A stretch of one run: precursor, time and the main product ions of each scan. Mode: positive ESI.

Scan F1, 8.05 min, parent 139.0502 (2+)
53.9945 9 / 55.3573 9 / 74.0875 19 / 77.7278 12 / 77.7375 15 / 77.7422 21 / 77.7515 53 / 77.7610 10 / 77.7661 15 / 77.7728 48 / 77.7779 17 / 77.7850 36 / 77.7898 12 / 85.5420 9 / 92.1109 100 / 93.0453 49 / 95.0609 19 / 121.0398 92 / 121.4552 18 / 121.4652 19 / 121.4825 57 / 121.5014 37 / 121.5114 16 / 121.5265 60 / 121.5345 15 / 121.5487 27 / 134.2654 9 / 139.0504 85

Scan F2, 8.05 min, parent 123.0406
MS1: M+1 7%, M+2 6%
54.0163 17 / 77.7413 57 / 77.7497 48 / 77.7549 35 / 77.7639 23 / 77.7683 25 / 77.7747 83 / 77.7781 26 / 77.7800 46 / 77.7869 61 / 109.9777 17 / 121.4579 38 / 121.4681 29 / 121.4850 97 / 121.5019 56 / 121.5116 36 / 121.5242 100

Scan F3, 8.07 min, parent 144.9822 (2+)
54.0108 17 / 54.0160 21 / 62.5799 16 / 62.9300 39 / 68.7647 17 / 77.7327 24 / 77.7443 36 / 77.7505 39 / 77.7557 61 / 77.7618 30 / 77.7674 31 / 77.7761 100 / 77.7807 29 / 77.7895 27 / 77.7987 29 / 93.5263 17 / 98.0432 18 / 109.1897 16 / 115.2287 19 / 121.4395 24 / 121.4610 46 / 121.4824 94 / 121.4930 30 / 121.5047 79 / 121.5154 45 / 121.5327 91 / 121.5497 36 / 121.9661 69

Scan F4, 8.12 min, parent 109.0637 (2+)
60.0574 41 / 63.0182 100 / 77.7411 13 / 77.7537 19 / 77.7581 5 / 77.7752 20 / 77.7807 6 / 77.7902 7 / 93.4872 4 / 121.4631 12 / 121.4859 23 / 121.5010 6 / 121.5114 12 / 121.5303 24 / 121.5402 5 / 121.5492 5 / 121.5578 6

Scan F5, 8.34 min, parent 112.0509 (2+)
54.0102 3 / 67.0300 2 / 69.0454 6 / 77.7398 4 / 77.7441 3 / 77.7528 11 / 77.7576 3 / 77.7656 6 / 77.7757 12 / 77.7814 2 / 77.7861 6 / 77.7921 2 / 84.0815 5 / 91.2551 2 / 94.0406 6 / 95.0245 28 / 112.0508 100 / 121.4392 3 / 121.4647 6 / 121.4791 7 / 121.4899 6 / 121.5043 10 / 121.5156 4 / 121.5249 9 / 121.5354 4 / 121.5548 3 / 123.0095 2 / 129.1319 2

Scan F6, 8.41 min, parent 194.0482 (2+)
58.9960 21 / 72.0818 11 / 77.7304 12 / 77.7420 29 / 77.7534 38 / 77.7737 30 / 77.7827 17 / 77.7881 29 / 77.7972 11 / 100.0222 42 / 112.0217 12 / 121.4080 9 / 121.4188 9 / 121.4441 11 / 121.4573 15 / 121.4669 15 / 121.4791 14 / 121.4899 30 / 121.5194 14 / 121.5290 49 / 121.5461 18 / 121.5563 16 / 130.0320 14 / 146.0269 100 / 158.0266 62 / 176.0381 15 / 194.0482 17 / 213.9191 15

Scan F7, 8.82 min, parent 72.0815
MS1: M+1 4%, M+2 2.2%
53.0394 5 / 55.0551 100 / 56.0503 7 / 57.0581 35 / 72.0815 67

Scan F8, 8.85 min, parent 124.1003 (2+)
59.0684 17 / 64.1558 9 / 75.5909 8 / 77.0919 100 / 77.7295 19 / 77.7401 30 / 77.7504 40 / 77.7557 14 / 77.7744 53 / 77.7793 13 / 77.7824 15 / 77.7877 27 / 82.2896 9 / 93.4807 11 / 93.8964 8 / 94.2871 9 / 121.4424 9 / 121.4546 10 / 121.4637 31 / 121.4830 57 / 121.5041 35 / 121.5133 11 / 121.5303 43 / 121.5448 25 / 121.5542 12 / 136.6963 9 / 138.5622 8 / 142.1721 9

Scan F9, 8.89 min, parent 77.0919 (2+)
57.0528 4 / 59.0685 100 / 61.0652 28 / 77.0920 54

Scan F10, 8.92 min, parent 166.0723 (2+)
60.5986 5 / 77.7237 6 / 77.7287 6 / 77.7346 5 / 77.7395 12 / 77.7502 19 / 77.7583 7 / 77.7622 7 / 77.7702 11 / 77.7755 28 / 77.7837 8 / 93.4820 8 / 96.0562 10 / 107.0249 7 / 121.4579 11 / 121.4669 5 / 121.4786 16 / 121.4893 11 / 121.5010 12 / 121.5111 10 / 121.5181 9 / 121.5269 31 / 121.5444 8 / 121.5535 9 / 132.5422 5 / 149.0459 12 / 166.0723 100 / 179.9093 5

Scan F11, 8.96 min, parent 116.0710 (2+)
70.0659 100 / 77.7515 7 / 77.7738 6 / 77.7848 5 / 116.0710 15 / 121.5024 5 / 121.5224 6

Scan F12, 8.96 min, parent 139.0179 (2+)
51.7345 17 / 63.1434 16 / 77.7273 29 / 77.7363 35 / 77.7415 31 / 77.7504 99 / 77.7652 30 / 77.7721 100 / 77.7840 74 / 78.0235 16 / 93.4781 29 / 114.8238 18 / 121.4108 18 / 121.4391 23 / 121.4582 56 / 121.4757 67 / 121.4863 35 / 121.4947 35 / 121.5049 67 / 121.5171 43 / 121.5285 88 / 121.5421 30

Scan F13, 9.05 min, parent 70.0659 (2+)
68.0501 2 / 70.0659 100 / 77.7386 1 / 77.7500 1 / 77.7710 1 / 77.7762 1 / 77.7802 1 / 77.7858 1

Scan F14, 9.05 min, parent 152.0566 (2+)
77.7178 3 / 77.7295 5 / 77.7371 3 / 77.7416 11 / 77.7533 13 / 77.7697 3 / 77.7741 15 / 77.7831 7 / 77.7880 5 / 77.7934 3 / 80.9265 2 / 93.4787 5 / 104.7742 3 / 110.0354 7 / 121.4546 5 / 121.4645 8 / 121.4767 8 / 121.4876 11 / 121.4999 8 / 121.5184 6 / 121.5286 17 / 121.5458 6 / 124.0218 3 / 135.0303 10 / 135.2378 3 / 152.0567 100

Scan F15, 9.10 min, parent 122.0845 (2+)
75.0763 100 / 122.0846 15

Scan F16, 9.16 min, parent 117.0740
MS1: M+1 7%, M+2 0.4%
70.0659 27 / 71.0692 100 / 117.0744 18

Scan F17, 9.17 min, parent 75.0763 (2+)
73.0607 2 / 75.0763 100 / 77.7424 1 / 77.7524 2 / 77.7752 2 / 77.7832 1 / 77.7882 1

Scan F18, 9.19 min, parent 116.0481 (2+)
70.0659 100

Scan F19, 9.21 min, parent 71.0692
54.0084 1 / 69.0536 2 / 71.0692 100

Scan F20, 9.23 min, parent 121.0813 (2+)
50.9378 4 / 53.9957 5 / 54.3483 4 / 74.0731 100 / 74.0793 23 / 75.0763 12 / 77.7179 5 / 77.7275 8 / 77.7415 15 / 77.7497 15 / 77.7554 12 / 77.7636 11 / 77.7750 29 / 77.7866 17 / 121.0809 11

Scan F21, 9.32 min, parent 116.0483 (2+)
70.0659 100

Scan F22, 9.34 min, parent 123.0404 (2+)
54.0086 12 / 77.7299 22 / 77.7400 41 / 77.7492 43 / 77.7544 30 / 77.7642 20 / 77.7712 34 / 77.7767 43 / 77.7836 38 / 77.7964 14 / 77.8039 14 / 77.8088 15 / 82.0145 15 / 83.0541 13 / 95.0498 100 / 100.0246 20 / 118.0346 23 / 121.4420 19 / 121.4609 32 / 121.4799 75 / 121.4984 33 / 121.5094 39 / 121.5223 63

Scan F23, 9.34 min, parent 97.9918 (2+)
56.9656 100 / 70.0661 6 / 77.7284 5 / 77.7375 5 / 77.7426 8 / 77.7511 13 / 77.7558 6 / 77.7719 8 / 77.7772 7 / 77.7811 7 / 77.7832 8 / 77.7887 5

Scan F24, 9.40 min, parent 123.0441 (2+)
58.0804 8 / 62.4826 8 / 75.0764 8 / 77.7399 27 / 77.7494 41 / 77.7650 10 / 77.7719 32 / 77.7779 13 / 77.7796 14 / 77.7843 31 / 86.9749 8 / 89.9506 7 / 93.4877 11 / 95.0498 100 / 99.2542 7 / 100.0249 10 / 105.0452 19 / 118.0354 15 / 121.4399 11 / 121.4593 22 / 121.4778 41 / 121.4882 11 / 121.4975 10 / 121.5080 27 / 121.5215 34 / 121.5323 15 / 121.5377 10 / 123.0441 21

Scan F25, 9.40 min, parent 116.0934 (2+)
70.0659 100

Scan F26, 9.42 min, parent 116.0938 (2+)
70.0659 100

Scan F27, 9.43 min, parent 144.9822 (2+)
53.9891 11 / 53.9964 8 / 62.9298 16 / 64.7264 8 / 77.7058 9 / 77.7284 18 / 77.7410 31 / 77.7536 43 / 77.7670 15 / 77.7767 47 / 77.7864 34 / 77.7923 12 / 77.8029 10 / 86.9722 9 / 89.2058 8 / 93.4840 11 / 98.0783 100 / 121.4606 34 / 121.4752 16 / 121.4855 51 / 121.4998 18 / 121.5108 29 / 121.5301 51 / 121.5403 10 / 121.5494 29 / 121.5907 12 / 121.9660 35 / 127.0758 24

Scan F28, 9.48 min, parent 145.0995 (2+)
54.0081 9 / 77.7283 15 / 77.7368 15 / 77.7418 14 / 77.7464 11 / 77.7505 50 / 77.7580 10 / 77.7661 11 / 77.7704 24 / 77.7763 28 / 77.7867 14 / 93.4840 9 / 98.0781 100 / 116.0880 9 / 121.4378 11 / 121.4552 17 / 121.4724 18 / 121.4822 60 / 121.4988 22 / 121.5124 28 / 121.5208 28 / 121.5318 14 / 121.5335 18 / 121.5431 17 / 121.5535 15 / 121.9663 12 / 127.0767 42 / 145.0997 50

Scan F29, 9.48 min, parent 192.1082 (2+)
77.7482 4 / 77.7731 5 / 98.0783 43 / 101.0697 17 / 114.0731 4 / 121.4762 5 / 121.5045 4 / 121.5252 6 / 127.0762 23 / 130.0676 33 / 145.0995 100 / 156.0743 15 / 174.0848 61 / 192.1078 6

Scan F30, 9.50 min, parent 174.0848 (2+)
54.0080 4 / 57.0529 5 / 77.7290 5 / 77.7388 7 / 77.7448 10 / 77.7536 11 / 77.7634 4 / 77.7757 13 / 77.7825 5 / 77.7878 6 / 98.0783 18 / 101.0697 35 / 111.0654 7 / 121.4399 5 / 121.4586 9 / 121.4697 4 / 121.4774 11 / 121.4890 9 / 121.5076 11 / 121.5206 9 / 121.5317 9 / 121.5455 6 / 127.0761 36 / 130.0677 100 / 156.0743 31 / 174.0845 8

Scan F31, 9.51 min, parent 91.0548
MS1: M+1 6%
61.6467 6 / 65.0395 22 / 65.8026 7 / 74.8928 6 / 77.7276 11 / 77.7374 9 / 77.7418 13 / 77.7508 35 / 77.7557 10 / 77.7606 9 / 77.7650 7 / 77.7716 30 / 77.7770 14 / 77.7833 22 / 77.7879 6 / 77.7952 8 / 79.8356 6 / 91.0549 100

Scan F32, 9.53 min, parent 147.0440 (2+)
55.8309 17 / 77.7272 25 / 77.7368 17 / 77.7413 45 / 77.7504 81 / 77.7558 21 / 77.7646 18 / 77.7672 18 / 77.7714 39 / 77.7770 58 / 77.7832 26 / 77.7883 35 / 89.7310 18 / 91.0549 62 / 93.4763 20 / 115.5120 18 / 119.0497 100 / 121.4379 22 / 121.4561 36 / 121.4651 16 / 121.4839 96 / 121.5016 56 / 121.5158 31 / 121.5246 95 / 121.5347 31 / 121.5474 46 / 147.0450 27 / 165.3205 15

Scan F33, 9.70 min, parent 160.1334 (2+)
50.1229 7 / 55.0551 15 / 60.0817 20 / 64.5924 5 / 77.7171 8 / 77.7249 7 / 77.7372 18 / 77.7498 31 / 77.7722 31 / 77.7810 9 / 77.7865 13 / 77.7963 8 / 89.8100 8 / 99.2526 6 / 101.0602 29 / 121.4328 10 / 121.4572 21 / 121.4812 36 / 121.5053 17 / 121.5239 39 / 121.5428 14 / 160.1332 100

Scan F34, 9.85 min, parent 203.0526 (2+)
58.0660 8 / 70.0659 7 / 77.7509 5 / 77.7568 5 / 77.7745 7 / 77.7878 6 / 84.0815 35 / 112.1125 63 / 121.4856 10 / 121.5069 6 / 121.5328 8 / 129.1388 100 / 203.0527 24

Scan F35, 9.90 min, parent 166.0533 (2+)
56.0503 30 / 74.0244 100 / 75.0270 21 / 77.7313 12 / 77.7414 27 / 77.7470 8 / 77.7513 26 / 77.7564 13 / 77.7612 10 / 77.7664 13 / 77.7720 24 / 77.7733 26 / 77.7789 16 / 77.7861 26 / 77.7910 12 / 94.2350 8 / 102.0555 15 / 106.5447 7 / 121.4660 21 / 121.4853 48 / 121.5038 26 / 121.5139 18 / 121.5285 42 / 121.5380 23 / 121.5525 14 / 124.0875 13 / 149.0272 20 / 166.0526 17

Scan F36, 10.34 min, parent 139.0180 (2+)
76.6304 14 / 77.7371 34 / 77.7422 35 / 77.7482 47 / 77.7538 46 / 77.7733 92 / 77.7822 37 / 77.7876 39 / 77.7962 19 / 85.0234 14 / 88.9836 14 / 121.4394 15 / 121.4620 47 / 121.4841 100 / 121.5060 66 / 121.5225 92 / 121.5331 25 / 121.5500 57 / 129.2121 16 / 154.4616 15

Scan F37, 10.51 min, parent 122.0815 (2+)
53.8725 21 / 56.0504 59 / 57.0343 27 / 67.4540 22 / 70.8203 21 / 74.4125 24 / 75.0764 26 / 77.7186 24 / 77.7286 34 / 77.7384 36 / 77.7432 33 / 77.7534 93 / 77.7634 48 / 77.7683 38 / 77.7757 100 / 77.7803 65 / 77.7831 31 / 77.7881 33 / 77.8088 24 / 78.7362 19 / 80.9319 30 / 87.5103 21 / 93.4839 28 / 104.0712 66 / 110.7687 21 / 122.0817 27

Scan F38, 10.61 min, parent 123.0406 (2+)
57.4916 16 / 77.7301 25 / 77.7404 59 / 77.7501 69 / 77.7555 29 / 77.7649 24 / 77.7730 64 / 77.7786 19 / 77.7810 38 / 77.7856 59 / 77.7981 21 / 77.8129 18 / 81.3907 16 / 85.1452 19 / 100.0249 56 / 118.0351 38 / 121.4620 50 / 121.4809 100 / 121.4915 25 / 121.5009 43 / 121.5109 40 / 121.5253 92 / 121.5403 23

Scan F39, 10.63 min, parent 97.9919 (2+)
56.9656 100 / 77.7412 6 / 77.7508 8 / 77.7755 5 / 77.7829 6

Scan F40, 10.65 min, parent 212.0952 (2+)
55.0551 1 / 58.0660 4 / 59.0499 1 / 70.0658 1 / 72.0815 4 / 77.7406 1 / 77.7534 2 / 77.7716 1 / 77.7769 1 / 77.7871 1 / 88.0763 4 / 90.0920 4 / 121.4561 1 / 121.4664 1 / 121.4803 2 / 121.5045 1 / 121.5269 2 / 121.5463 1 / 123.0114 3 / 130.0979 1 / 168.0684 1 / 212.0951 100

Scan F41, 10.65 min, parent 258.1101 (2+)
60.0816 5 / 71.0737 5 / 77.7501 6 / 77.7744 7 / 86.0972 15 / 98.9849 9 / 104.1075 100 / 121.4774 5 / 121.5051 6 / 121.5269 8 / 125.0000 19 / 184.0731 9 / 258.1099 37

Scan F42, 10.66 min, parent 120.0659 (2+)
55.6916 7 / 56.0503 65 / 74.0608 100 / 77.5671 9 / 77.7101 9 / 77.7172 8 / 77.7260 7 / 77.7385 29 / 77.7430 8 / 77.7517 37 / 77.7697 24 / 77.7752 30 / 77.7800 13 / 77.7856 30 / 77.8074 13 / 93.4840 13 / 102.0554 15 / 121.5675 10 / 121.5883 11

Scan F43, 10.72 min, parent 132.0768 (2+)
53.9902 8 / 53.9967 9 / 74.2484 8 / 77.7328 13 / 77.7399 19 / 77.7447 17 / 77.7510 36 / 77.7565 16 / 77.7633 15 / 77.7722 17 / 77.7776 42 / 77.7862 26 / 77.7952 8 / 84.3302 9 / 86.0606 13 / 90.0556 100 / 121.4616 28 / 121.4841 58 / 121.5070 51 / 121.5240 29 / 121.5350 28 / 121.5431 19 / 121.5525 27 / 132.0767 69

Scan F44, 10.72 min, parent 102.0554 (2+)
56.0503 100 / 77.7432 6 / 77.7533 9 / 77.7734 5 / 77.7871 7 / 84.0448 7 / 102.0556 9

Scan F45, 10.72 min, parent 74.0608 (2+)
56.0503 100 / 57.0343 44 / 57.0454 7 / 74.0608 66 / 77.7413 6 / 77.7509 8 / 77.7733 9 / 77.7856 6

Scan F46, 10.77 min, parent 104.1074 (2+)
51.0173 2 / 56.0504 3 / 58.0659 6 / 60.0816 35 / 77.7312 3 / 77.7400 5 / 77.7442 2 / 77.7486 3 / 77.7527 12 / 77.7728 7 / 77.7783 5 / 77.7841 4 / 77.7891 5 / 77.8004 2 / 93.4798 2 / 104.1075 100 / 121.4416 3 / 121.4585 5 / 121.4762 3 / 121.4845 14 / 121.5009 5 / 121.5114 5 / 121.5227 5 / 121.5334 8 / 121.5452 3 / 121.5545 4

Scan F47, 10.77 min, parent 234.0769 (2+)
53.9970 5 / 54.0096 5 / 54.0161 4 / 74.8892 5 / 77.4837 5 / 77.7431 13 / 77.7518 20 / 77.7571 10 / 77.7731 10 / 77.7786 12 / 77.7851 10 / 77.7902 8 / 77.7963 5 / 93.4786 5 / 99.6790 4 / 112.0734 16 / 121.4399 6 / 121.4589 9 / 121.4674 8 / 121.4855 29 / 121.5038 15 / 121.5272 27 / 121.5375 6 / 121.5504 13 / 144.9930 95 / 177.3140 5 / 212.6819 9 / 234.0769 100

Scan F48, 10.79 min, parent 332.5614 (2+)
77.7381 6 / 77.7504 11 / 77.7731 12 / 77.7834 4 / 77.7881 5 / 80.0498 7 / 97.0290 13 / 121.4780 11 / 121.4891 5 / 121.5030 9 / 121.5221 10 / 121.5330 5 / 121.5523 6 / 123.0555 100 / 136.0617 80 / 210.8919 12 / 232.0823 7 / 348.0697 4 / 428.0367 18 / 486.0534 5

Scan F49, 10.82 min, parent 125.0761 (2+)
59.3274 8 / 60.0574 68 / 77.7278 16 / 77.7380 17 / 77.7430 19 / 77.7482 16 / 77.7534 48 / 77.7640 22 / 77.7769 35 / 77.7843 21 / 77.7975 9 / 78.0679 100 / 94.3260 8 / 107.0656 31 / 113.0179 10 / 121.4619 31 / 121.4828 59 / 121.5015 38 / 121.5122 18 / 121.5274 66 / 121.5526 23 / 121.5944 11

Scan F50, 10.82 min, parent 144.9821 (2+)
54.0157 20 / 62.9298 32 / 77.7287 31 / 77.7393 50 / 77.7499 63 / 77.7554 43 / 77.7612 18 / 77.7661 28 / 77.7743 100 / 77.7795 52 / 77.7877 49 / 77.8140 20 / 93.4811 18 / 116.3317 22 / 116.3408 19 / 118.9909 17 / 121.4366 24 / 121.4578 34 / 121.4784 48 / 121.4890 57 / 121.4994 34 / 121.5099 50 / 121.5255 92 / 121.5360 40 / 121.5515 38 / 121.5779 20 / 121.9663 78 / 128.7986 17

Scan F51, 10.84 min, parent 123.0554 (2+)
53.9960 3 / 54.0092 3 / 77.7295 5 / 77.7500 13 / 77.7556 6 / 77.7632 6 / 77.7734 16 / 77.7794 5 / 77.7890 5 / 78.0344 6 / 78.8275 3 / 80.0501 40 / 82.0146 3 / 86.4385 3 / 93.4774 4 / 96.0448 12 / 100.0243 5 / 106.0290 5 / 121.4586 11 / 121.4827 22 / 121.4989 9 / 121.5100 11 / 121.5296 19 / 121.5494 10 / 123.0554 100 / 125.7705 3

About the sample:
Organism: Homo sapiens
Instrument: Thermo Q Exactive HF hybrid Orbitrap
Sample: treatment: vehicle (PBS); material: cultured PDAC cells; chromatography: HILIC; WatersTM CSH-C18 (2.1 x100 mm, 1.7 μm)
Data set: Targeting Pancreatic Cancer Metabolic Dependencies through Glutamine Antagonism (Lipidomics-human)
Accession: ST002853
